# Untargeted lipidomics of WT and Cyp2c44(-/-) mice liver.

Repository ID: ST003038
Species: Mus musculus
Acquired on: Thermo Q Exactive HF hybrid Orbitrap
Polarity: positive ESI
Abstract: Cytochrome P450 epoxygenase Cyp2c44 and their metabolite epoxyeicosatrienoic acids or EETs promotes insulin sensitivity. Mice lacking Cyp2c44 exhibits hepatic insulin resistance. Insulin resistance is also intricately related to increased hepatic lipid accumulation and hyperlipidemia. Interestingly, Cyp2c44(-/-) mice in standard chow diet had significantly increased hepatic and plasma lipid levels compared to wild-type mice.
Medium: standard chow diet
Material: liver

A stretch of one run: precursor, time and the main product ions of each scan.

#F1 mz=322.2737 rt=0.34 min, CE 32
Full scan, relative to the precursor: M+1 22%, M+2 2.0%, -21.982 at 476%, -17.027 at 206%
<masses>322.2767 305.2480 95.0855 81.0699 67.0543 109.1012 83.0854 69.0699 121.1012 93.0698 91.0544 55.0545 300.9856 217.1741 135.1170 107.0855 79.0541 287.2365</masses>
<heights>999 669 644 590 483 463 453 372 364 352 297 286 258 252 248 242 221 213</heights>

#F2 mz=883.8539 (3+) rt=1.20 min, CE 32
<masses>813.4672 813.1335 813.8011 814.1340 883.8486 1219.6895 560.3212 1221.6962 227.1024 528.2390 298.1396 1119.6406 765.9241 1118.6332 183.1486 185.1645 1220.1873 195.1129</masses>
<heights>999 665 629 229 123 87 73 72 64 63 63 60 52 51 51 49 49 49</heights>

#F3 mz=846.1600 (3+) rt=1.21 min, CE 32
<masses>846.1601 775.4529 775.1186 775.7868 776.1185 227.1022 298.1407 199.1069 528.2402 203.1021 1162.1711 1162.6698 1107.6542 338.1824 723.4031 776.4531 183.1485 395.1924</masses>
<heights>999 758 468 432 170 125 106 85 80 77 77 76 74 73 72 70 63 59</heights>

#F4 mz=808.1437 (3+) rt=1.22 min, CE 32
<masses>808.1415 184.0729 1107.6458 169.1333 203.1023 1114.1477 227.1026 1113.6498 1503.8757 298.1400 197.1283 414.1979 338.1831 723.4025 357.1771 1504.8766 1108.6564 199.1071</masses>
<heights>999 411 103 93 87 74 72 66 64 57 57 56 50 48 46 45 43 41</heights>

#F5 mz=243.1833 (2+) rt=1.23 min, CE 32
<masses>243.1827 102.0912 302.1958 193.1381 123.1165 62.0601 81.0698 202.1070 345.2381 424.3044 193.6394 303.1990 57.0700 85.0645 84.0807 215.1518 97.0647 173.1222</masses>
<heights>999 906 421 337 311 132 126 90 88 74 53 52 49 48 46 40 38 38</heights>

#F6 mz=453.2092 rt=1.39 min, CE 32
<masses>453.2099 181.0091 316.9845 202.9909 112.8955 209.0786 249.0620 123.0416 385.1844 385.0364 248.8717 123.0805 338.9670 97.0647 223.0952 132.9868 237.1106 323.1494</masses>
<heights>999 372 101 77 40 30 22 21 18 16 15 15 14 14 13 12 12 12</heights>

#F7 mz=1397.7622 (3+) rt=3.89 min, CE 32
<masses>1604.3538 1604.8529 1661.4097 1660.9066 1696.9182 1605.3540 1495.2976 1530.8309 985.5363 1696.4158 1397.7523 1603.8732 1392.7452 1316.2333 1531.3241 1495.7737 461.2068 1660.4323</masses>
<heights>999 704 622 536 494 483 481 468 457 431 417 351 346 324 323 274 263 260</heights>

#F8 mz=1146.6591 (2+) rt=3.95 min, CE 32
<masses>1146.6649 184.0728 198.0883 1148.1615 550.3276 590.3135 240.0993 386.0613 351.2166 568.3377 670.2740 534.2807 863.4908 531.2452 1135.6747 1157.6543 322.0296 185.0763</masses>
<heights>999 847 193 144 96 83 73 62 53 51 47 42 40 38 38 38 34 33</heights>

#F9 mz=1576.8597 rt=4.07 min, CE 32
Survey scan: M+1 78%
<masses>526.2916 385.2730 119.0854 131.0848 527.2908 386.2764 214.0506 117.0698 145.1012</masses>
<heights>999 932 49 42 33 32 26 24 22</heights>

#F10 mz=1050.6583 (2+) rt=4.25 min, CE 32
<masses>1050.6571 184.0728 526.2914 385.2730 198.0884 502.3285 508.2809 240.0993 542.3116 520.3369 531.3230 337.2728 386.0602 486.2799 622.2766 790.9911 531.8240 185.0767</masses>
<heights>999 629 579 167 161 71 53 53 53 49 44 42 39 35 32 28 27 25</heights>

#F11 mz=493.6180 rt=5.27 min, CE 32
<masses>476.2997 364.1751 251.0466 420.2372 252.0495 363.1722 213.1905 308.1122 307.1096 57.0700 477.2999 301.0051 300.9716 203.2405 152.0647 490.4373 272.9668 316.3196</masses>
<heights>999 708 493 455 358 349 277 265 231 157 123 105 62 59 58 56 54 53</heights>

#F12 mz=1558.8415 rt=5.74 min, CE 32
<masses>714.3129 454.2271 498.2354 1070.4532 1556.0132 806.4130 1071.4512 715.3147 613.2654 884.3781 499.2448 783.3219 866.3638 1527.5979 455.2342 1072.4601 807.4130 413.1785</masses>
<heights>999 691 672 558 481 471 401 398 381 367 284 274 261 230 228 218 215 215</heights>

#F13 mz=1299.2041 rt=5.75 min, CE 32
<masses>714.3141 498.2368 454.2286 1070.4602 806.4188 613.2622 715.3141 884.3809 783.3345 1071.4559 499.2398 413.1808 1273.3508 1296.8136 437.2025 807.4214 455.2309 1297.1862</masses>
<heights>999 975 667 568 477 470 369 341 316 312 252 236 236 218 196 193 178 165</heights>

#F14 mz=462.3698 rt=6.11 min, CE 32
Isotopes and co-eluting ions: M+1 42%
<masses>184.0729 86.0963 124.9996 462.3629 60.0808</masses>
<heights>999 167 107 56 44</heights>

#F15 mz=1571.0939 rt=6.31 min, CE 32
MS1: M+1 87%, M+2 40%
<masses>1047.7344 184.0728 524.3696 506.3593 124.9995 1048.7313 1571.1028 116.4093</masses>
<heights>999 584 350 83 62 57 31 29</heights>

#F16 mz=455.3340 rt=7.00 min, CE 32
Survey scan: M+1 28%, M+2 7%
<masses>455.3333 455.2538 455.2172 455.1802</masses>
<heights>999 12 12 7</heights>

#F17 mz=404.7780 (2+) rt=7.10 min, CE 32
<masses>334.2679 334.7696 349.2736 95.0854 81.0697 261.2211 179.1427 67.0541 331.2624 109.1010 69.0698 123.0802 57.0700 83.0854 247.2057 99.0437 123.1165 97.0647</masses>
<heights>999 339 175 124 123 101 91 90 81 79 71 58 54 50 46 45 41 39</heights>

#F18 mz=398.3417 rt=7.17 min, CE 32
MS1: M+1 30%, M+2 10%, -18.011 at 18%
<masses>398.3409 109.1009 82.0649</masses>
<heights>999 6 5</heights>

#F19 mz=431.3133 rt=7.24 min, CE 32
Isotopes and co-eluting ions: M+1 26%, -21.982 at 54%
<masses>431.3120 95.0853 109.1012 123.1166 81.0698 97.0648 69.0701 184.0728 123.0800 57.0700 83.0855 361.0264 71.0853 107.0852 73.0466 97.1010 213.9688 109.0646</masses>
<heights>999 19 16 13 13 12 11 10 9 9 7 7 7 6 6 6 6 5</heights>

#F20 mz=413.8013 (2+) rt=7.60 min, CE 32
<masses>184.0728 413.8004 86.0963 643.5294 124.9995 331.2628 387.2885 644.5319 95.0854 179.1429 175.1476 60.0808 71.0854 81.0697 185.0763 123.0802 69.0698 109.1010</masses>
<heights>999 513 174 109 94 82 80 41 41 39 37 37 34 34 33 31 31 28</heights>

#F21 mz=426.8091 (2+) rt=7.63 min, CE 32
<masses>184.0729 426.8085 86.0963 669.5458 95.0490 387.2875 124.9995 171.0567 331.2630 135.0802 69.0698 81.0697 95.0854 670.5529 83.0854 60.0807 179.1429 67.0542</masses>
<heights>999 600 173 114 104 89 88 84 79 74 52 51 49 41 41 40 36 35</heights>

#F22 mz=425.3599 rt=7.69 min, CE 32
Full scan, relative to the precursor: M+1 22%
<masses>425.3592 300.9753 81.0696 69.0696 95.0855 109.1010 151.0750</masses>
<heights>999 7 7 6 5 5 5</heights>

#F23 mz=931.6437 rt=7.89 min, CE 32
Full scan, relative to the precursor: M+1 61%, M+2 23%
<masses>485.3017 486.3047 300.9880</masses>
<heights>999 38 26</heights>

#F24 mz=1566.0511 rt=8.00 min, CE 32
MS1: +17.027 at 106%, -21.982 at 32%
<masses>184.0729 805.5579 804.5548 124.9996 185.0764</masses>
<heights>999 387 370 119 60</heights>

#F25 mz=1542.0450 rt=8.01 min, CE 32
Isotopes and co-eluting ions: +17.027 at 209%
<masses>184.0728 780.5543 124.9996 830.5704 804.5562 805.5628 185.0759 781.5542</masses>
<heights>999 523 115 38 28 26 22 21</heights>

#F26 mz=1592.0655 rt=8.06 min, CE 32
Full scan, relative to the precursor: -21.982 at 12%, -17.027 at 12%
<masses>184.0728 830.5695 124.9995 831.5726</masses>
<heights>999 821 127 44</heights>

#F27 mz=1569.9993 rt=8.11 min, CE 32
<masses>621.4879 762.5075 184.0729 807.5712 622.4923 623.5029 781.5592 124.9996 806.5675 763.5100 808.5783 780.5536 185.0763 121.1009 131.0852 782.5605 117.0696 311.2583</masses>
<heights>999 674 423 76 71 70 61 55 52 52 50 47 39 35 35 33 32 28</heights>

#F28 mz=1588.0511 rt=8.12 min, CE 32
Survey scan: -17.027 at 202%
<masses>184.0728 781.5577 780.5544 124.9995 185.0763 186.0772 807.5728 782.5631</masses>
<heights>999 155 153 142 118 37 22 21</heights>

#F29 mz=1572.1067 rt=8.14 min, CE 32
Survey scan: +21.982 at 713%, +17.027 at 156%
<masses>184.0728 124.9995 185.0763 780.5544 792.5542 781.5586 174.7814 793.5570</masses>
<heights>999 127 65 31 28 28 27 26</heights>

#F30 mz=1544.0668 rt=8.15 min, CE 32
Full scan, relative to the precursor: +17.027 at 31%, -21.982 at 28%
<masses>184.0728 756.5544 757.5576 124.9995 185.0763</masses>
<heights>999 395 347 114 64</heights>
